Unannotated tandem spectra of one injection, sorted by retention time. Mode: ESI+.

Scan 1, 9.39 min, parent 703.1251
strong (>30%): 703.125
weak (<5%): 87.042 115.072 133.086 157.122 177.110 331.201 343.210 347.202 361.208 363.195 371.239 374.225 410.763 411.722 421.243 461.280 479.281 490.807 507.302 512.318 519.320 535.343 649.080 653.417 654.756 656.739 683.414 700.101 700.445 700.781 701.085

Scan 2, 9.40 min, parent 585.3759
strong (>30%): 585.374
medium (5-30%): 99.081 115.075 117.089 174.934 175.134 231.157 313.194 331.223 367.215 375.194 375.239 389.251 417.754 431.293 432.263 433.236 447.291 460.279 491.286 506.325 523.309 547.336 563.373 566.387 566.716 582.397 582.902 583.401 583.864
weak (<5%): 464.126 516.856 527.326

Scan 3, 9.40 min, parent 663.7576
strong (>30%): 663.757
medium (5-30%): 175.129 389.250 447.287 639.419 639.751 640.097 644.424
weak (<5%): 79.066 103.038 117.087 197.113 352.209 363.203 374.201 411.238 424.252 439.272 449.273 461.263 527.321 562.351 564.379 595.371 621.414 640.757 644.087 644.754

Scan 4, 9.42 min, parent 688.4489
strong (>30%): 688.448
weak (<5%): 99.079 147.101 157.121 173.096 177.109 305.159 323.198 367.221 374.223 389.208 389.246 391.221 395.254 407.228 419.255 422.250 424.262 431.261 439.781 449.267 453.786 454.281 477.293 493.295 548.347 563.358 639.406 669.381 685.425 685.762 686.097 686.426

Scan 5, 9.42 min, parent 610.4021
strong (>30%): 610.401
medium (5-30%): 380.237 389.251
weak (<5%): 89.058 99.076 115.075 117.089 144.074 175.131 313.198 331.214 332.209 333.185 382.213 383.205 410.248 429.277 447.289 448.292 468.295 493.293 551.346 555.850 563.375 591.370 591.629

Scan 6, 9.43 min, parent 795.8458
strong (>30%): 795.845
medium (5-30%): 175.131 188.102 563.366 757.506 793.520 794.024
weak (<5%): 115.074 117.091 133.086 144.074 157.120 173.098 186.122 291.218 313.193 337.199 373.236 389.247 418.244 433.263 506.336 549.352 561.364 585.373 607.402 667.430 738.493 741.808 742.127 749.127 751.826 752.142 758.010 769.470 781.526

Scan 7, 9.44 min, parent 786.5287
strong (>30%): 786.528
weak (<5%): 99.078 108.083 115.076 117.090 157.119 166.088 175.131 186.123 215.140 331.201 371.235 387.231 389.247 447.288 503.315 505.328 506.325 561.355 563.371 621.408 622.408 679.455 680.461 717.457 732.134 732.468 732.804 737.493 766.156 766.499 766.830 767.152 767.496 783.173

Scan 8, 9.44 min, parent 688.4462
strong (>30%): 688.447
weak (<5%): 87.042 89.057 115.073 144.080 177.109 275.142 373.729 377.209 403.249 405.243 432.271 433.264 446.277 447.246 447.277 449.266 454.282 461.287 463.276 468.288 469.283 483.305 505.322 634.074 669.108 671.923 679.455 681.429 685.447 685.750 686.420 686.946

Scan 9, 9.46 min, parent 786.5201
strong (>30%): 786.521
weak (<5%): 99.078 115.073 117.090 157.120 175.129 176.132 206.136 233.168 273.175 313.186 331.196 371.227 389.241 445.264 447.284 448.284 505.322 506.322 563.361 564.368 621.408 679.445 681.454 737.475 738.489 766.153 766.489 766.826 767.158

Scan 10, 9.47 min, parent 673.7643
strong (>30%): 673.763
weak (<5%): 133.083 197.109 345.194 389.240 391.221 395.240 407.224 425.232 438.281 447.277 453.785 463.279 477.285 509.277 513.302 535.340 563.356 619.373 619.718 621.406 625.401 671.080 671.421 671.919 672.168

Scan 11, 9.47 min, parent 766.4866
strong (>30%): 766.485
weak (<5%): 99.076 108.081 115.073 117.088 133.083 157.117 175.132 177.107 194.119 233.171 345.201 373.221 374.230 377.213 393.199 461.271 463.271 475.781 476.280 491.807 519.293 539.287 549.333 695.432 697.414 712.100 712.441 717.445 718.130 719.442 754.484 763.469

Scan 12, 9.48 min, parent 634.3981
strong (>30%): 634.396
medium (5-30%): 389.246 614.727
weak (<5%): 103.036 117.088 154.087 157.114 158.962 184.884 197.108 233.171 313.188 361.180 380.233 388.225 388.721 390.248 432.255 438.275 440.255 447.285 462.156 463.235 496.828 504.302 505.324 517.811 521.319 581.328 591.870 610.062

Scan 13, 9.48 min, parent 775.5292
strong (>30%): 115.071 117.088 175.129 233.168 331.200 389.242 447.285 505.321 506.324 563.363 621.402 622.404 679.446 737.487 751.478
medium (5-30%): 99.076 144.078 157.097 157.116 166.084 186.119 255.152 313.192 371.230 387.223 429.273 445.271 448.283 487.316 561.350 564.368 619.389 677.428 738.485 751.812 752.145

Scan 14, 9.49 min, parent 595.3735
strong (>30%): 595.374
medium (5-30%): 389.236 447.273
weak (<5%): 87.039 99.077 103.034 108.083 117.085 133.078 191.128 313.181 348.195 400.246 405.227 433.260 434.230 445.256 446.262 461.266 463.263 475.288 504.305 505.313 507.301 521.308 545.335 592.107 593.300

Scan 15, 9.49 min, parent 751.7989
strong (>30%): 751.799
weak (<5%): 99.077 115.071 133.083 144.072 188.097 220.997 359.203 377.199 382.211 387.220 389.716 410.242 418.230 425.240 439.254 446.250 469.268 527.815 534.307 563.341 599.381 697.774 705.088 705.417 742.440 749.126 749.462

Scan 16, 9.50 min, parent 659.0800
strong (>30%): 659.079
weak (<5%): 87.038 89.056 99.079 115.069 117.087 133.082 177.108 233.164 313.183 333.172 374.218 375.223 389.233 396.220 409.255 410.240 447.275 461.294 479.274 482.293 505.310 541.834 570.337 623.371 639.134 652.395 656.381 656.726

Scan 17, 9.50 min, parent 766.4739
strong (>30%): 766.474
medium (5-30%): 108.082 117.085 722.114
weak (<5%): 87.040 89.052 99.074 115.071 131.072 133.079 137.101 157.117 175.126 195.100 204.147 233.170 329.232 359.216 425.238 437.206 499.293 505.303 527.815 534.308 607.376 622.867 707.117 707.458 709.436 722.438 722.451 722.788 725.429 746.438 761.125 764.138

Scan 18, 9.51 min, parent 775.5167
strong (>30%): 115.071 117.086 175.126 233.166 331.194 371.229 389.238 447.274 505.313 563.354 621.394 679.436 737.476 751.463 751.797
medium (5-30%): 99.074 186.115 197.110 291.205 313.186 390.239 429.263 448.277 503.301 506.324 561.341 564.360 619.373 622.401 677.412 680.432 722.452 738.479 752.133 752.464 752.789

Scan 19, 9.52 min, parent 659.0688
strong (>30%): 659.068
weak (<5%): 117.086 157.113 177.103 197.103 233.157 305.139 331.198 349.164 351.193 371.215 374.207 380.225 389.227 417.236 419.229 425.240 447.264 460.262 461.259 479.259 483.780 505.307 563.348 621.385 639.370 653.366 657.038

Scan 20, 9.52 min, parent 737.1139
strong (>30%): 737.112
weak (<5%): 99.073 117.086 133.078 144.067 175.123 177.105 197.103 349.160 377.189 381.715 382.206 389.217 395.216 397.201 405.228 440.240 468.283 469.257 523.281 537.298 638.382 683.398 688.418 709.428 734.091 734.430 735.086 735.456

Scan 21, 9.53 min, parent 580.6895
strong (>30%): 580.690
weak (<5%): 89.043 89.060 117.083 255.145 331.189 347.184 371.215 380.225 389.227 419.240 424.259 440.254 447.268 453.774 477.280 482.285 505.299 563.352

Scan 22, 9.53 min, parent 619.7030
strong (>30%): 539.978 619.704
medium (5-30%): 117.084 125.986 197.102 329.939 331.937 351.947 371.216 389.201 389.228 393.950 395.228 395.944 410.247 415.948 424.247 424.746 438.239 447.275 455.963 475.970 476.964 477.968 505.299 535.309 540.971 549.332 557.988 563.344 600.373 601.991 616.865 617.115 617.369 617.607

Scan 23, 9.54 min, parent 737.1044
strong (>30%): 737.105
weak (<5%): 89.054 99.073 115.070 117.083 133.078 157.111 166.082 233.161 333.162 349.157 410.231 417.229 421.213 440.232 447.259 449.239 527.293 549.293 593.347 600.346 610.332 682.731 688.736 695.420 697.401 709.428 725.399 734.102

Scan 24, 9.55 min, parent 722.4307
strong (>30%): 722.430
weak (<5%): 133.077 151.075 175.118 233.157 374.203 391.204 405.214 421.210 463.257 475.266 519.278 521.294 535.305 551.314 565.315 580.326 673.401 673.732 674.064 681.395 703.085 719.414 719.658 719.742 719.915 720.078 720.161 720.412

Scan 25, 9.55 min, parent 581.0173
strong (>30%): 581.016
medium (5-30%): 108.078 389.219 447.261
weak (<5%): 313.178 331.043 331.192 332.189 353.687 361.204 371.207 381.209 395.227 419.254 420.247 443.111 448.262 477.274 483.291 505.303 535.310 549.332 579.312

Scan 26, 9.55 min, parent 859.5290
strong (>30%): 859.528
medium (5-30%): 814.813 815.148
weak (<5%): 108.079 117.085 138.045 186.110 198.111 274.189 291.198 389.223 419.226 431.252 447.262 471.232 475.258 477.266 506.317 535.310 680.411 709.423 740.467 767.477 785.966 786.981 800.141 800.474 801.136 801.581 815.490 815.829 816.505 856.018 856.521 857.199

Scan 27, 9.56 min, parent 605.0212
strong (>30%): 605.023
medium (5-30%): 133.078 331.184 505.299 580.686 603.343
weak (<5%): 87.036 101.092 117.081 177.099 177.139 184.872 349.172 375.176 390.218 393.196 407.195 411.249 429.255 431.233 434.217 504.286 520.294 554.848 563.343 592.843 594.340 602.363

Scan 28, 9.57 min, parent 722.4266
strong (>30%): 722.427
weak (<5%): 99.075 115.067 117.081 133.077 177.099 249.155 319.148 333.163 349.159 350.155 389.221 391.205 396.209 405.218 407.200 425.224 429.256 446.263 447.250 483.267 535.310 607.356 621.372 637.351 673.725 681.388 718.717 719.744

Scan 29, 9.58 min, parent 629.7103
strong (>30%): 629.708
medium (5-30%): 117.082 627.860 628.109
weak (<5%): 108.080 133.080 158.949 175.121 186.111 201.098 233.161 313.177 361.189 377.185 380.229 381.204 389.224 410.218 417.233 435.228 447.261 448.266 505.301 563.342 607.361 609.349 621.376

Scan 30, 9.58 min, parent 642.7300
strong (>30%): 117.083 151.073 157.111 186.109 316.164 331.185 371.217 373.199 374.202 377.188 389.225 390.230 432.742 435.226 447.261 493.264 505.298 537.288 549.317 563.331 609.334 621.367 639.369 639.613 639.704

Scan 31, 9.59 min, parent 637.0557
strong (>30%): 99.076 117.082 157.092 157.111 175.118 186.110 261.113 273.168 319.149 331.181 342.695 345.182 374.196 375.202 381.216 389.225 403.220 403.726 404.226 409.242 432.242 433.246 438.257 447.260 461.257 461.767 467.772 490.277 505.296 548.313 577.829 609.331 615.034 634.037 634.366 635.376

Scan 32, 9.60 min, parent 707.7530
strong (>30%): 707.752
weak (<5%): 99.072 117.081 133.074 172.094 347.178 374.202 377.191 388.216 391.206 395.200 410.229 439.247 463.251 482.251 505.296 519.296 526.295 526.797 535.314 555.820 621.333 637.370 658.711 691.421 704.726 705.065 705.734 705.766

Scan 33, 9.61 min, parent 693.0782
strong (>30%): 693.078
weak (<5%): 115.065 117.082 133.076 330.173 333.161 387.203 389.226 395.723 405.218 407.194 418.224 433.243 439.248 446.252 447.265 453.257 477.272 479.249 505.294 521.299 523.271 644.389 644.713 673.730 676.164 681.396 688.625 690.058 690.396 690.919

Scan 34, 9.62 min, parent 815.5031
strong (>30%): 815.504
weak (<5%): 108.081 117.083 175.120 186.112 233.160 244.149 331.186 332.187 371.218 389.223 390.226 429.256 447.266 448.264 505.299 563.339 564.339 621.375 679.416 680.413 737.448 761.110 770.787 771.116 771.459 771.791 795.490 796.481

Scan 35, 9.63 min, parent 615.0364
strong (>30%): 615.035
weak (<5%): 117.083 186.106 233.158 331.184 347.180 389.223 405.217 417.233 433.247 447.260 449.244 460.249 463.255 504.784 505.298 507.275 595.590 613.097 613.347 613.471

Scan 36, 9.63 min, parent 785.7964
strong (>30%): 785.797
weak (<5%): 87.038 117.082 133.077 144.068 151.075 166.075 345.190 349.154 403.223 405.220 407.223 417.229 440.235 449.239 454.250 463.256 477.273 512.275 513.272 526.299 585.339 637.362 678.072 681.391 692.736 724.442 726.101 726.424 727.121 731.426 731.758 736.761 737.434 737.768 782.766

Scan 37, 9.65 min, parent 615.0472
strong (>30%): 615.047
weak (<5%): 108.078 117.087 157.092 175.126 186.115 233.163 359.712 389.231 405.226 409.249 417.240 445.252 446.266 447.269 448.274 460.268 463.266 475.277 503.295 505.309 563.348 564.347 613.113

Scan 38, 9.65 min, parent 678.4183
strong (>30%): 678.418
weak (<5%): 99.076 117.085 133.080 313.184 361.200 389.232 395.235 403.230 453.270 453.768 460.265 475.278 475.782 477.275 497.290 503.289 505.312 629.713 630.062 630.379 675.402 675.651 675.734 675.904 676.148 676.411

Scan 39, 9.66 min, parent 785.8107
strong (>30%): 785.811
weak (<5%): 117.086 133.081 144.072 177.106 195.106 265.155 337.175 363.184 378.198 393.189 396.218 411.224 425.251 447.263 469.257 489.298 498.287 512.290 513.286 535.315 692.760 707.764 709.415 725.779 731.773 732.110 739.086 741.451 742.114 745.194 753.473 765.462 783.128

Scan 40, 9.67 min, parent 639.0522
strong (>30%): 639.050
medium (5-30%): 313.184 389.232 435.240 614.710 615.051 615.384
weak (<5%): 103.031 115.072 117.085 175.123 273.177 361.162 371.223 395.212 409.238 447.270 490.785 491.271 511.286 563.334 577.344 595.605 613.056 619.718 621.383 637.139

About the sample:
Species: Mus musculus
Mass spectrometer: maXis
Run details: material: feces; method: C18 reverse phase, positive ESI LC-MS/MS; time: day after treatment: d16; treatment: 6SL in drinking water; treatment stage: Post-treatment
Tags: Metabolomics
